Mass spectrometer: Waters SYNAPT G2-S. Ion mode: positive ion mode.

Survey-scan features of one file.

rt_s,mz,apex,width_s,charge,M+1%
535,519.320,3.4e2,2,-,-
535,389.210,4.4e2,1,-,-
535,270.217,4.2e2,1,-,-
536,409.221,4.3e2,1,-,-
536,535.316,3.6e2,3,-,-
536,494.263,3.4e2,1,-,-
536,489.276,4.4e2,3,-,-
536,435.237,3.6e2,3,-,-
537,479.242,5.9e2,2,-,-
537,238.137,4.8e2,2,-,-
537,266.106,3.8e2,1,-,-
538,493.258,6.8e2,17,-,-
538,381.290,4.1e2,1,-,-
539,478.265,6.9e2,7,-,-
539,423.250,4.0e2,2,-,-
539,353.198,3.6e2,2,-,-
539,409.228,3.4e2,2,-,-
539,409.218,4.4e2,1,-,-
540,478.270,5.9e2,1,-,-
540,245.019,3.8e2,5,-,-
540,271.203,4.6e2,1,-,-
540,479.246,4.3e2,6,-,-
541,262.664,3.9e2,5,-,-
544,433.067,3.4e2,2,-,-
545,523.317,4.1e2,7,-,-
545,451.246,3.5e2,3,-,-
546,230.052,5.3e2,7,-,-
546,279.093,4.4e2,3,-,-
547,535.316,5.1e2,3,-,-
548,254.165,6.6e2,7,-,-
548,349.180,4.8e2,4,-,-
549,435.234,5.5e2,2,-,-
549,333.149,3.5e2,6,-,-
549,450.235,3.9e2,4,-,-
550,409.222,3.6e2,3,-,-
550,479.259,3.4e2,2,-,-
550,232.137,3.8e2,3,-,-
552,479.240,4.8e2,3,-,-
552,271.203,4.3e2,7,-,-
552,257.186,3.8e2,3,-,-
552,230.053,6.2e2,17,-,-
553,325.195,5.4e2,2,1,20
554,436.246,3.5e2,4,-,-
556,507.321,4.0e2,7,-,-
557,148.014,6.8e2,6,-,-
557,562.316,4.1e2,1,-,-
557,168.619,3.5e2,3,-,-
557,254.665,3.6e2,9,-,-
557,393.206,5.8e2,6,1,25
557,298.107,3.9e2,2,-,-
558,271.202,5.0e2,1,-,-
558,451.246,4.4e2,3,1,36
558,381.287,4.6e2,2,-,-
558,397.281,3.5e2,2,-,-
558,257.187,3.9e2,2,-,-
558,333.149,3.9e2,2,-,-
559,256.965,3.8e2,2,-,-
559,148.011,5.4e2,2,-,-
560,464.252,5.3e2,4,-,-
560,479.243,5.5e2,1,-,-
560,489.274,5.0e2,5,-,-
560,221.031,3.4e2,5,-,-
561,353.195,4.5e2,4,-,-
563,268.159,3.5e2,2,1,29
563,260.165,6.5e2,6,-,-
563,535.321,3.7e2,1,-,-
563,362.163,3.6e2,2,-,-
563,409.221,4.0e2,8,-,-
564,140.002,3.8e2,2,-,-
564,279.094,4.2e2,5,-,-
564,353.192,4.0e2,8,-,-
564,397.280,3.9e2,2,-,-
565,262.162,6.6e2,4,-,-
565,306.137,5.4e2,3,1,25
565,353.200,3.5e2,3,-,-
566,451.249,4.2e2,5,-,-
567,489.278,5.5e2,3,-,-
567,268.160,4.8e2,2,-,-
567,490.264,3.8e2,2,-,-
567,270.220,3.5e2,1,-,-
568,393.203,5.6e2,5,-,-
568,353.197,5.0e2,3,-,-
570,523.315,3.9e2,1,-,-
570,519.322,3.5e2,3,-,-
571,450.233,3.6e2,8,-,-
572,231.050,3.7e2,2,-,-
573,255.171,4.3e2,12,-,-
573,451.244,4.7e2,5,-,-
573,279.095,4.4e2,3,-,-
573,435.238,4.2e2,6,-,-
574,230.053,6.3e2,18,-,-
574,387.196,3.8e2,2,-,-
574,148.012,5.5e2,4,-,-
574,333.149,5.2e2,2,-,-
575,237.639,5.9e2,3,-,-
575,149.009,4.9e2,2,-,-
576,238.137,5.3e2,2,-,-
576,245.019,4.4e2,1,-,-
576,435.236,5.9e2,2,-,-
576,507.321,3.7e2,5,1,43
576,273.663,3.5e2,2,-,-
577,268.162,6.9e2,8,-,-
577,523.317,4.6e2,5,-,-
577,397.281,4.2e2,10,-,-
577,534.283,4.1e2,2,-,-
578,213.160,6.5e2,9,-,-
578,418.238,6.4e2,10,-,-
578,535.316,5.3e2,3,-,-
578,430.238,3.5e2,2,-,-
578,450.232,4.3e2,1,-,-
578,140.003,4.9e2,2,-,-
578,387.196,3.4e2,2,-,-
579,479.241,5.0e2,2,-,-
579,200.128,3.7e2,1,-,-
579,436.248,3.6e2,2,-,-
579,393.207,4.7e2,6,-,-
580,489.271,6.5e2,3,-,-
580,254.666,4.6e2,1,-,-
580,409.227,3.5e2,6,-,-
580,478.257,4.0e2,2,-,-
580,397.284,3.6e2,7,-,-
581,451.246,4.4e2,11,-,-
581,464.256,3.7e2,1,-,-
581,349.180,6.5e2,7,-,-
581,305.038,3.7e2,8,-,-
583,479.267,4.2e2,5,-,-
584,353.201,4.3e2,3,-,-
585,389.210,3.8e2,2,-,-
586,535.314,4.8e2,4,-,-
586,489.266,3.6e2,3,-,-
587,279.094,3.7e2,2,-,-
588,478.259,3.8e2,2,-,-
588,148.013,6.9e2,9,-,-
588,355.133,6.2e2,3,-,-
589,464.248,5.3e2,4,-,-
589,238.137,4.6e2,2,-,-
589,270.218,3.4e2,4,-,-
589,255.166,3.5e2,1,-,-
589,435.251,3.7e2,2,-,-
589,245.018,3.9e2,2,-,-
589,353.197,5.5e2,3,-,-
589,254.666,3.8e2,4,-,-
590,317.198,3.5e2,3,-,-
590,325.196,4.2e2,5,-,-
590,464.242,3.7e2,1,-,-
590,255.170,3.9e2,4,-,-
591,451.248,6.5e2,4,-,-
591,397.281,5.6e2,7,1,30
591,393.206,5.2e2,5,-,-
591,479.243,6.3e2,2,1,30
592,475.249,3.5e2,4,-,-
592,408.217,5.8e2,1,-,-
594,230.049,4.4e2,3,-,-
594,149.009,3.8e2,2,-,-
594,148.015,6.9e2,4,-,-
597,534.282,3.7e2,6,-,-
597,270.220,3.7e2,3,-,-
598,494.265,3.9e2,2,-,-
598,230.051,4.0e2,3,-,-
599,408.230,4.8e2,2,-,-
599,507.322,4.9e2,5,-,-
599,168.618,3.6e2,2,-,-
599,409.228,3.6e2,6,-,-
600,238.137,4.1e2,3,-,-
600,450.234,5.4e2,6,-,-
600,409.221,5.1e2,7,-,-
600,232.136,4.6e2,1,-,-
600,317.199,4.5e2,3,-,-
601,148.013,5.9e2,5,-,-
601,389.210,4.0e2,3,-,-
601,303.070,4.8e2,8,-,-
601,140.002,4.5e2,1,-,-
601,291.135,6.7e2,2,-,-
601,255.171,4.1e2,10,-,-
601,271.203,3.8e2,1,-,-
602,448.250,5.8e2,3,-,-
602,353.195,3.9e2,15,-,-
602,260.667,3.9e2,3,-,-
602,489.274,5.8e2,11,-,-
602,389.214,3.8e2,4,-,-
603,230.056,5.0e2,3,-,-
603,476.280,3.7e2,4,-,-
603,213.161,5.7e2,13,-,-
603,451.253,4.9e2,2,-,-
603,451.246,6.5e2,6,-,-
603,435.243,4.6e2,3,-,-
603,419.223,4.2e2,2,-,-
604,507.322,4.8e2,2,-,-
604,387.196,4.3e2,5,-,-
605,492.274,4.1e2,3,-,-
605,409.232,4.1e2,2,-,-
605,433.261,4.1e2,2,-,-
605,494.258,3.7e2,2,-,-
605,325.196,3.6e2,6,-,-
606,434.255,4.2e2,3,-,-
606,315.140,3.7e2,1,-,-
606,305.037,3.6e2,4,-,-
606,317.198,4.2e2,2,2,46
606,149.009,4.0e2,2,-,-
608,534.284,4.8e2,4,-,-
